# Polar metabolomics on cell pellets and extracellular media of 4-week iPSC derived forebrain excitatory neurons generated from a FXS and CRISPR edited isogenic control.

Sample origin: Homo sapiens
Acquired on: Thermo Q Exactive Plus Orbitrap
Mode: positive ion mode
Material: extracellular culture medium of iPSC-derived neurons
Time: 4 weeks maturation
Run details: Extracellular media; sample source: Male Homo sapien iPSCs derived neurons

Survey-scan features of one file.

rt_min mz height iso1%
8.29 126.066 3.0e5 -
8.29 155.043 2.6e5 -
8.29 192.999 1.9e5 -
8.29 519.141 1.6e5 -
8.29 331.060 1.4e5 -
8.29 366.032 9.9e4 -
8.29 130.123 9.2e4 -
8.29 388.112 8.7e4 -
8.29 131.082 7.8e4 -
8.29 206.067 5.6e4 -
8.31 332.081 7.0e4 -
8.31 543.083 7.0e4 -
8.31 154.123 5.6e4 -
8.31 140.038 5.6e4 -
8.34 190.071 1.6e5 -
8.34 388.181 1.1e5 -
8.34 360.150 9.9e4 -
8.34 156.098 8.3e4 -
8.34 387.087 8.3e4 -
8.34 167.090 7.9e4 -
8.34 119.086 7.5e4 -
8.34 123.092 7.1e4 -
8.34 156.991 7.0e4 -
8.34 268.177 6.6e4 -
8.34 196.057 6.6e4 -
8.34 199.007 5.7e4 -
8.34 215.158 4.8e4 -
8.36 354.076 1.1e5 -
8.36 251.989 9.9e4 -
8.36 144.928 9.2e4 -
8.36 436.342 6.1e4 -
8.36 197.128 4.7e4 -
8.38 128.954 3.5e5 -
8.38 267.097 1.8e5 -
8.41 347.156 2.5e5 -
8.41 120.045 1.2e5 -
8.41 219.098 9.1e4 -
8.43 111.069 2.4e5 -
8.43 327.065 1.5e5 -
8.43 164.029 1.3e5 -
